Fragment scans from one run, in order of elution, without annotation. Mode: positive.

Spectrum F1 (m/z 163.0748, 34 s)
(105.032,100)
(163.072,85)
(130.046,19)
(136.041,14)
(106.034,12)
(148.035,12)
(129.037,11)
(153.047,9)
(160.071,9)
(78.948,8)
(85.065,8)
(77.039,8)

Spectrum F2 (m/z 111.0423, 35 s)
(111.043,100)
(85.061,8)
(105.981,7)
(86.996,7)
(99.013,5)

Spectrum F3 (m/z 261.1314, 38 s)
(261.130,100)
(168.079,11)
(96.045,10)
(199.010,9)
(222.012,8)
(233.078,8)
(230.072,8)
(197.015,7)
(219.063,7)
(151.039,7)
(238.076,7)
(105.031,7)
(182.122,6)
(181.136,6)
(217.009,5)
(245.133,5)
(142.118,5)
(251.079,4)

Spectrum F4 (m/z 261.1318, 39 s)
(219.068,100)
(237.067,83)
(204.051,54)
(199.093,51)
(249.073,51)
(239.054,49)
(143.096,46)
(181.140,46)
(170.115,42)
(202.067,42)
(237.028,42)
(101.058,39)
(244.064,39)
(190.060,36)
(191.062,36)
(237.999,36)
(174.053,35)
(251.077,35)

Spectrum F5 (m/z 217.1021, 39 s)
(217.106,100)
(105.034,18)
(204.052,9)
(209.073,8)
(147.051,8)
(139.075,6)
(215.021,6)
(134.104,6)
(135.925,5)
(141.052,5)
(189.045,5)
(198.994,5)
(160.987,4)
(174.992,4)
(178.997,4)
(182.124,4)
(106.033,4)
(172.957,4)

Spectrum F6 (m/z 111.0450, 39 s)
(111.043,100)
(87.002,32)
(96.007,31)
(98.987,10)
(82.013,9)
(99.010,7)

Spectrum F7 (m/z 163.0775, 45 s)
(163.074,100)
(105.031,28)
(139.980,12)
(140.041,6)
(99.042,6)
(90.946,4)
(121.024,4)
(145.083,4)
(106.038,3)

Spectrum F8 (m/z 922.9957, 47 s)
(789.990,100)
(677.973,79)
(565.963,35)
(247.932,25)
(321.929,22)
(790.999,20)
(545.961,15)
(319.930,14)
(678.973,12)
(453.953,12)
(433.945,11)
(245.939,11)
(299.928,9)
(451.955,8)
(248.913,8)
(229.922,8)
(454.936,8)
(807.993,7)

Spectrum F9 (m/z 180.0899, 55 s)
(171.086,100)
(180.090,94)
(157.974,8)
(125.092,7)
(143.107,6)
(169.042,6)
(118.044,6)
(162.054,6)
(137.053,5)
(159.063,5)
(160.057,5)
(173.997,5)
(177.111,5)
(109.023,5)
(145.068,5)
(155.932,4)
(89.055,4)
(93.065,4)

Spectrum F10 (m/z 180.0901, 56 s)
(171.086,100)
(180.089,84)
(143.105,31)
(105.031,17)
(172.080,14)
(154.076,10)
(157.008,9)
(107.086,8)
(171.793,8)
(171.157,8)
(133.026,8)
(158.972,8)
(110.053,7)
(137.008,7)
(125.095,6)
(162.089,6)
(149.980,6)
(155.043,6)

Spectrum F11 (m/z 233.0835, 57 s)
(105.032,100)
(153.094,88)
(167.083,83)
(134.976,78)
(160.001,76)
(113.965,71)
(123.045,63)
(151.005,61)
(160.989,59)
(168.096,49)
(188.932,49)
(205.021,49)
(137.999,46)
(167.025,46)
(179.054,46)
(180.093,41)
(215.039,41)

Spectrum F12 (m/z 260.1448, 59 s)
(180.090,100)
(171.086,60)
(143.105,30)
(217.073,26)
(180.067,13)
(237.057,11)
(240.910,11)
(179.085,9)
(144.059,9)
(87.078,8)
(144.999,8)
(125.082,8)
(122.053,8)
(252.069,8)
(187.068,7)
(98.979,7)
(206.125,7)
(123.007,7)

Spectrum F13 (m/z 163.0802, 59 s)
(105.032,100)
(146.093,6)
(158.020,4)

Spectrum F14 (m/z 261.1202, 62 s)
(180.090,100)
(143.108,73)
(171.087,67)
(144.995,34)
(124.074,33)
(86.066,32)
(217.073,32)
(199.046,31)
(125.092,29)
(150.056,29)
(153.070,28)
(230.029,28)
(250.059,28)
(243.030,27)
(163.071,24)
(242.180,23)
(172.086,22)
(126.099,21)

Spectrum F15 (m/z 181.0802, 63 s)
(181.082,100)
(171.083,48)
(141.958,23)
(159.967,19)
(157.970,13)
(135.060,12)
(131.050,10)
(165.060,10)
(159.035,9)
(85.101,8)
(96.990,8)
(131.968,8)
(95.974,7)
(172.087,7)
(123.040,7)
(125.056,7)
(163.206,7)

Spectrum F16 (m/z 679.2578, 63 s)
(365.136,100)
(366.137,42)
(337.105,41)
(338.103,14)
(366.100,5)
(470.019,5)
(160.990,5)
(367.138,5)
(356.912,5)
(396.042,4)
(365.076,4)
(212.941,3)
(490.047,3)
(560.533,3)
(413.499,3)
(337.010,3)
(368.346,3)
(267.046,3)

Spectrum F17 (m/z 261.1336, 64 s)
(143.103,100)
(243.032,34)
(217.077,32)
(180.090,29)
(83.048,29)
(219.017,25)
(244.883,25)
(244.061,24)
(196.014,23)
(210.132,21)
(125.097,20)
(181.051,18)
(109.068,17)
(224.062,15)
(114.982,14)

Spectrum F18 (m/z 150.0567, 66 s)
(105.032,100)
(150.059,40)
(122.020,13)
(89.023,12)
(126.010,9)
(105.059,8)
(77.037,6)
(99.003,6)
(117.089,6)
(98.970,5)

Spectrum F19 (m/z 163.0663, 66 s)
(105.031,100)
(148.041,21)
(161.028,21)
(160.069,20)
(91.050,18)
(160.027,16)
(139.052,14)
(77.038,13)
(137.092,13)
(139.983,13)

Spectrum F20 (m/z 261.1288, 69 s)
(261.129,100)
(130.071,5)
(178.078,5)
(215.071,5)
(219.066,5)
(179.080,5)
(217.072,5)
(105.044,5)
(244.747,4)
(160.844,4)
(195.018,4)
(217.046,4)
(173.077,4)
(202.051,4)
(118.088,4)
(233.072,3)
(253.267,3)
(233.038,3)

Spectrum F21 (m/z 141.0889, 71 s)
(141.091,100)
(97.063,69)
(97.968,31)
(95.083,28)
(113.101,28)
(131.976,23)
(134.972,18)
(135.048,14)
(95.980,13)
(81.075,12)
(99.944,12)
(106.026,11)
(82.067,10)
(115.960,10)
(118.048,10)
(127.045,10)
(90.948,9)
(118.959,9)

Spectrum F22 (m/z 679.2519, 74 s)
(365.138,100)
(337.105,56)
(366.137,24)
(338.106,13)
(339.110,6)
(352.838,4)
(514.988,4)
(509.224,3)
(464.063,3)
(402.991,3)
(423.977,3)
(640.015,3)
(493.972,3)
(534.971,3)
(160.988,2)
(271.926,2)
(666.788,2)
(371.931,2)

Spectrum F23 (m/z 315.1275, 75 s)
(149.059,100)
(150.063,15)
(105.032,12)

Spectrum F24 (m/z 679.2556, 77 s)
(365.136,100)
(337.104,41)
(338.110,22)
(366.137,13)
(288.027,4)
(339.117,4)
(337.198,3)
(367.145,3)
(149.062,3)
(352.988,3)
(365.744,3)
(522.580,3)
(157.092,3)
(267.058,3)
(181.081,2)
(553.698,2)
(183.105,2)
(366.065,2)

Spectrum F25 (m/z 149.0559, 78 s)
(149.059,100)
(105.034,31)
(74.937,2)
(141.029,2)
(106.041,2)
(132.003,2)
(104.914,2)
(121.062,2)
(104.008,2)
(85.061,1)

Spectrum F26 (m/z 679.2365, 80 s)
(365.136,100)
(337.107,41)
(366.133,15)
(338.105,13)
(337.069,9)
(367.151,7)
(206.139,5)
(213.951,4)
(484.046,4)
(329.954,3)
(384.067,3)
(304.111,3)
(363.059,3)
(520.117,3)
(282.844,3)
(285.058,3)
(334.786,3)
(606.925,3)

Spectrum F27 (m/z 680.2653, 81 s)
(365.136,100)
(337.102,37)
(366.138,22)
(338.109,8)
(337.069,5)
(367.141,4)
(394.143,3)
(429.197,3)
(583.540,3)
(421.132,3)
(494.027,3)
(289.025,2)
(419.134,2)
(479.842,2)
(364.114,2)
(364.937,2)
(388.935,2)
(406.490,2)

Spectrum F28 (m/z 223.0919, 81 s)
(223.095,100)
(188.128,15)
(105.033,14)
(183.014,12)
(210.971,10)
(219.993,10)
(120.979,10)
(164.986,10)
(141.961,9)
(174.037,9)
(205.140,9)
(167.020,8)
(195.965,8)
(205.064,8)
(218.934,8)
(152.981,7)
(97.972,7)
(121.101,7)

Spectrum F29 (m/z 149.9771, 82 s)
(105.032,100)
(149.979,49)
(117.039,15)
(84.960,8)
(77.038,6)
(146.023,6)
(130.966,5)
(131.964,5)

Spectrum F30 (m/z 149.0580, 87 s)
(149.059,100)
(105.034,23)
(135.047,2)
(108.987,2)
(118.933,1)
(95.086,1)
(130.088,1)

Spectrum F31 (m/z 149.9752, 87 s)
(149.976,100)
(105.031,56)
(132.004,10)
(105.000,9)
(95.051,9)
(99.004,9)
(144.990,8)
(135.049,6)
(131.085,5)
(91.053,5)
(77.037,5)

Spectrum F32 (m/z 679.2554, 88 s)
(365.135,100)
(337.105,45)
(366.142,17)
(338.109,10)
(337.063,8)
(367.143,5)
(155.115,4)
(105.031,3)
(395.028,3)
(183.035,3)
(243.111,3)
(365.020,3)
(251.049,2)
(353.088,2)
(296.864,2)
(482.825,2)
(630.724,2)
(151.058,2)

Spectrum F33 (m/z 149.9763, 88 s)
(149.976,100)
(105.031,53)
(106.036,15)
(147.046,7)
(134.959,5)
(139.056,5)
(104.871,4)

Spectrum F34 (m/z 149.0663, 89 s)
(105.033,100)
(127.027,16)
(130.006,11)
(130.066,11)
(146.046,11)
(121.029,10)
(121.980,10)
(95.022,9)
(123.069,9)
(126.024,8)
(132.007,8)
(135.048,8)
(106.036,7)
(131.968,7)
(84.957,5)
(140.005,5)

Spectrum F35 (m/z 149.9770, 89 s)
(149.978,100)
(105.032,65)
(106.035,17)
(131.000,11)
(105.003,10)
(97.992,9)
(89.056,7)
(115.022,7)
(95.046,7)
(108.995,7)
(113.963,5)

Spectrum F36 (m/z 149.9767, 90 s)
(149.975,100)
(105.033,63)
(123.042,9)
(105.132,7)
(122.946,7)
(128.017,6)
(95.051,5)
(106.035,4)
(121.028,4)

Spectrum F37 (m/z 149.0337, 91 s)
(105.031,100)
(122.012,11)
(127.050,10)
(95.084,10)
(125.017,9)
(141.081,8)
(128.014,7)
(125.004,6)

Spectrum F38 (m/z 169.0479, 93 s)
(169.049,100)
(141.053,58)
(109.025,22)
(126.032,19)
(139.984,9)
(141.020,8)
(95.082,7)
(132.977,6)
(83.084,6)
(123.084,6)
(109.004,5)
(111.004,5)
(81.068,5)
(151.035,5)
(105.031,5)
(151.075,4)
(149.009,3)

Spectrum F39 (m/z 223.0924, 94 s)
(223.096,100)
(197.130,11)
(159.969,10)
(215.017,9)
(83.084,8)
(157.973,7)
(151.867,7)
(164.984,6)
(102.961,5)
(135.081,5)
(139.045,5)
(190.081,5)
(218.967,5)
(160.938,5)
(162.940,5)
(188.971,5)
(154.999,5)
(177.064,5)

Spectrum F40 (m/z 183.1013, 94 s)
(183.098,100)
(159.966,45)
(165.091,34)
(97.968,25)
(141.954,18)
(113.961,12)
(115.980,10)
(125.060,10)
(123.078,9)
(166.090,9)
(131.974,8)
(99.043,7)
(141.030,5)
(147.083,5)
(97.063,5)
(155.089,5)
(111.084,5)
(178.018,5)

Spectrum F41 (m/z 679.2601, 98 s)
(365.138,100)
(337.105,59)
(366.135,20)
(338.106,8)
(630.092,5)
(367.143,4)
(523.997,4)
(163.074,3)
(283.026,3)
(600.669,3)
(399.065,3)
(256.004,3)
(364.992,3)
(534.357,3)
(316.998,3)
(357.089,3)
(187.010,3)
(354.031,3)

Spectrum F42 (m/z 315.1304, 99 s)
(149.059,100)
(150.063,13)
(105.032,10)

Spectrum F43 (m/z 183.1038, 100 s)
(183.100,100)
(159.968,49)
(165.091,36)
(141.957,18)
(97.970,15)
(131.975,14)
(113.961,13)
(123.080,10)
(147.082,8)
(155.103,8)
(125.058,8)
(97.064,8)
(95.089,7)
(164.945,7)
(99.042,7)
(160.971,6)
(158.992,5)
(113.045,5)

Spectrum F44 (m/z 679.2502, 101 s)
(365.136,100)
(337.105,68)
(366.141,23)
(338.109,5)
(365.079,5)
(339.112,4)
(149.058,4)
(366.076,4)
(276.848,3)
(367.132,3)
(407.051,3)
(487.103,3)
(283.095,3)
(341.991,3)
(139.040,3)
(532.072,3)
(665.517,2)
(593.302,2)

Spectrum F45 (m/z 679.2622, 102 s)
(365.136,100)
(337.104,51)
(338.109,21)
(366.138,18)
(367.146,4)
(517.088,4)
(160.991,4)
(339.113,3)
(429.128,3)
(336.235,3)
(337.058,3)
(331.112,3)
(340.110,3)
(365.077,2)
(561.667,2)
(201.914,2)
(149.064,2)
(466.469,2)

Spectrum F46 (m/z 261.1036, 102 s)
(125.098,100)
(107.088,97)
(142.982,88)
(209.045,88)
(130.998,82)
(245.052,82)
(225.116,76)
(242.081,70)
(139.038,64)
(105.034,58)
(216.159,58)
(172.954,55)
(238.131,55)
(249.053,55)
(131.044,52)

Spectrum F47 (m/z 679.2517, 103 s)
(365.137,100)
(337.105,49)
(366.136,13)
(338.107,5)
(337.030,5)
(367.134,3)
(390.138,3)
(191.021,3)
(419.017,3)
(291.949,2)
(570.088,2)
(415.068,2)
(453.317,2)
(211.975,2)
(216.069,2)
(453.019,2)
(579.276,2)

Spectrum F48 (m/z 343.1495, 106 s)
(163.076,100)
(105.032,32)
(164.079,16)
(300.880,4)
(337.057,4)
(341.117,4)
(185.079,4)
(291.038,4)
(155.068,4)
(106.040,3)
(230.049,3)
(190.961,3)
(322.124,3)
(265.143,3)
(309.022,3)
(217.072,3)
(301.128,3)
(312.897,3)

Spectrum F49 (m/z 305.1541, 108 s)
(305.155,100)
(137.057,12)
(283.022,8)
(259.090,6)
(133.099,6)
(214.100,6)
(225.034,6)
(249.064,6)
(99.088,5)
(98.986,5)
(113.058,5)
(105.032,4)
(179.103,4)
(259.059,4)
(273.076,4)
(285.135,4)
(209.054,4)
(244.145,4)

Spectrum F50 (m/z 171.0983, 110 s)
(171.097,100)
(130.000,9)
(153.053,9)
(99.043,8)
(125.984,8)
(152.070,7)
(84.958,6)
(125.097,6)
(127.072,6)
(116.934,6)
(169.048,5)
(111.036,5)
(146.972,5)
(125.057,5)
(154.095,5)
(142.058,4)
(143.999,4)
(168.074,4)

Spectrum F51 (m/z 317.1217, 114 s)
(149.059,100)
(150.063,16)
(105.033,13)
(281.103,4)
(102.091,4)
(194.059,3)
(178.060,2)

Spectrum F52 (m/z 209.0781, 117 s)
(209.076,100)
(149.057,33)
(105.032,23)
(194.056,11)
(125.065,9)
(178.059,8)
(163.075,7)
(187.034,7)
(84.079,6)
(150.060,6)
(153.095,6)
(165.037,6)
(168.951,5)
(160.983,4)
(169.124,4)
(149.007,4)
(152.068,4)
(203.054,4)

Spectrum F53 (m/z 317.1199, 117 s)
(149.059,100)
(150.062,15)
(102.090,7)
(197.079,6)
(209.083,5)
(105.031,4)
(235.098,3)
(194.054,3)
(167.067,3)
(151.067,3)
(81.032,2)
(178.060,2)
(195.062,2)

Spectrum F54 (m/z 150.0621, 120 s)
(105.032,100)
(150.062,85)
(106.036,17)
(90.901,15)
(113.939,13)
(136.047,13)
(115.008,12)
(121.080,12)
(132.002,11)
(95.046,11)
(77.037,10)
(118.997,9)
(123.079,9)

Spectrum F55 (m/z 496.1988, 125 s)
(185.080,100)
(347.130,21)
(227.092,18)
(153.054,18)
(281.102,15)
(186.082,13)
(187.089,13)
(125.057,12)
(285.028,11)
(268.070,11)
(209.082,10)
(317.122,10)
(337.112,9)
(178.063,9)
(251.130,9)
(228.096,9)
(281.143,8)
(403.104,8)

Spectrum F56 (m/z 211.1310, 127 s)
(149.059,100)
(105.033,26)
(211.131,12)
(99.043,11)
(153.088,10)
(106.037,8)
(151.110,7)
(150.056,6)
(192.065,6)
(166.117,5)
(169.121,5)
(77.038,5)
(135.080,5)
(122.057,4)
(109.101,4)
(193.124,4)
(137.057,4)
(149.011,4)

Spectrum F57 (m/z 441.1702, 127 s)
(441.174,100)
(233.081,20)
(223.094,8)
(366.225,7)
(338.083,7)
(105.032,7)
(420.155,7)
(299.101,6)
(335.150,6)
(86.096,6)
(167.030,6)
(150.007,6)
(144.056,6)
(292.004,5)
(371.313,5)
(204.076,5)
(215.033,5)
(280.092,5)

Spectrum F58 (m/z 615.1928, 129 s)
(337.104,100)
(338.106,30)
(301.076,18)
(602.527,15)
(287.096,13)
(151.044,12)
(378.779,11)
(316.903,10)
(302.063,10)
(376.784,10)
(535.169,10)
(299.145,10)
(302.095,10)
(304.074,10)
(116.070,9)
(153.091,8)
(297.145,8)
(575.265,8)

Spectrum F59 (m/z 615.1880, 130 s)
(337.103,100)
(338.107,50)
(301.075,16)
(179.000,11)
(339.141,8)
(568.528,8)
(338.188,8)
(339.106,8)
(515.131,8)
(389.203,7)
(497.122,7)
(608.239,7)
(217.030,6)
(294.986,6)
(271.033,6)
(299.014,6)
(305.934,6)
(476.022,6)

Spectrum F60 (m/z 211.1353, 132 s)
(149.058,100)
(105.033,39)
(99.041,14)
(169.118,12)
(194.120,12)
(193.122,10)
(134.011,9)
(151.069,8)
(195.127,8)
(78.039,7)
(93.067,7)
(137.058,7)
(152.078,7)
(158.101,7)
(105.076,6)
(169.033,6)
(95.085,6)
(174.970,5)

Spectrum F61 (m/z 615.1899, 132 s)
(337.103,100)
(338.107,19)
(301.078,12)
(551.350,8)
(181.091,6)
(183.063,5)
(514.975,5)
(405.083,5)
(125.098,5)
(474.075,5)
(575.946,5)
(612.255,5)
(193.053,5)
(295.056,5)
(315.125,5)
(227.084,5)
(414.205,5)
(339.138,4)

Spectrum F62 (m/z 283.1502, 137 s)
(283.151,100)
(265.140,24)
(125.059,11)
(281.138,9)
(266.142,8)
(239.001,8)
(215.015,5)
(245.022,5)
(125.093,5)
(81.072,5)
(143.095,5)
(186.972,5)
(195.181,5)
(225.009,5)
(218.114,4)
(227.064,4)
(259.071,4)
(99.044,4)

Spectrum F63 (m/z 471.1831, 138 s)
(471.183,100)
(235.091,15)
(259.073,15)
(283.150,13)
(469.127,12)
(234.093,12)
(261.106,11)
(234.070,9)
(317.083,9)
(469.191,9)
(169.065,8)
(203.089,8)
(174.988,8)
(201.032,8)
(440.183,8)
(379.146,7)
(192.025,7)
(418.126,7)

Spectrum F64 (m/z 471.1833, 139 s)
(471.183,100)
(234.087,13)
(149.058,8)
(233.079,6)
(181.054,6)
(468.195,6)
(167.064,5)
(292.115,5)
(468.739,5)
(84.959,5)
(291.063,5)
(265.043,4)
(326.109,4)
(176.116,4)
(210.894,4)
(307.014,4)
(378.651,4)
(440.157,4)

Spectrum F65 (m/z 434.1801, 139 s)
(303.086,100)
(151.040,17)
(233.082,14)
(193.048,13)
(304.085,11)
(207.070,11)
(285.090,10)
(383.190,10)
(195.099,9)
(193.082,9)
(270.068,9)
(119.052,9)
(253.156,8)
(300.981,8)
(319.130,8)
(234.032,8)
(173.014,7)
(373.127,7)

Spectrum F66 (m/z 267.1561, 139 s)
(267.155,100)
(249.112,21)
(147.077,16)
(105.033,11)
(245.086,9)
(203.067,9)
(133.065,8)
(249.068,8)
(260.114,8)
(265.137,7)
(211.057,7)
(173.012,7)
(113.952,6)
(177.080,6)
(237.104,6)
(191.107,6)
(231.062,6)
(97.099,5)

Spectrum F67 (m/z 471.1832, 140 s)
(471.183,100)
(469.156,12)
(261.105,11)
(427.106,11)
(334.092,10)
(299.121,10)
(295.104,9)
(441.170,9)
(85.049,9)
(112.072,8)
(309.078,8)
(75.043,8)
(133.058,7)
(195.071,7)
(232.034,7)
(444.114,7)
(211.094,7)
(259.111,7)

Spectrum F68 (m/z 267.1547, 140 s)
(267.156,100)
(249.109,16)
(209.121,15)
(232.007,10)
(197.026,10)
(137.056,9)
(197.918,9)
(91.048,8)
(249.070,8)
(171.990,8)
(147.121,7)
(225.039,7)
(217.031,7)
(189.046,7)
(232.047,7)
(141.084,6)
(169.054,6)
(250.129,6)

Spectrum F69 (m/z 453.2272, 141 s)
(453.230,100)
(435.225,56)
(234.083,11)
(380.669,9)
(407.146,9)
(413.100,9)
(451.213,9)
(181.047,8)
(283.074,8)
(350.107,8)
(167.103,8)
(334.081,8)
(373.074,8)
(436.163,8)
(306.034,7)
(313.101,7)
(120.079,7)
(157.073,7)

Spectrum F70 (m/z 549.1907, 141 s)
(337.104,100)
(549.192,29)
(338.108,15)
(233.076,10)
(387.144,8)
(526.992,7)
(365.141,5)
(216.129,5)
(352.118,4)
(307.119,4)
(547.273,4)
(432.949,4)
(527.498,4)
(133.966,4)
(522.529,3)
(240.958,3)
(352.046,3)
(162.066,3)

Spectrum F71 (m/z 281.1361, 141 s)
(281.137,100)
(121.065,17)
(189.087,16)
(105.032,13)
(125.092,12)
(162.068,11)
(270.048,10)
(171.112,10)
(255.062,10)
(225.018,10)
(263.174,10)
(279.101,10)
(175.071,9)
(221.069,9)
(202.990,9)
(167.067,9)
(123.081,8)
(134.059,8)

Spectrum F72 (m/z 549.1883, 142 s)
(337.104,100)
(549.191,34)
(338.107,18)
(233.082,15)
(547.183,5)
(388.126,5)
(242.051,4)
(227.057,4)
(181.043,4)
(237.105,4)
(306.096,4)
(283.151,4)
(527.004,4)
(510.497,4)
(527.486,4)
(175.986,3)
(449.179,3)
(451.058,3)

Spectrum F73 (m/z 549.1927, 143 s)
(337.102,100)
(549.193,67)
(338.108,21)
(233.077,12)
(526.992,12)
(339.110,9)
(387.140,7)
(238.105,6)
(547.260,6)
(235.100,6)
(355.119,5)
(175.138,5)
(359.111,5)
(352.109,5)
(371.111,5)
(405.083,5)
(133.057,4)
(239.123,4)

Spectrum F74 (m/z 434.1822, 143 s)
(303.085,100)
(151.039,45)
(304.094,19)
(147.043,9)
(181.049,8)
(116.070,7)
(285.066,6)
(358.938,6)
(207.071,6)
(417.069,5)
(190.055,5)
(283.172,5)
(286.059,5)
(334.094,5)
(352.119,5)
(415.262,5)
(165.056,4)
(320.118,4)

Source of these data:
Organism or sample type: Homo sapiens
Acquired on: maXis
Study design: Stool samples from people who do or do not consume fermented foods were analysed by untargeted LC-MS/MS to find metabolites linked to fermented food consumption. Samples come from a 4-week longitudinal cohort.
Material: feces
Title: Danone fermentation study
Keywords: fecal, fermentation, fermented foods
Repository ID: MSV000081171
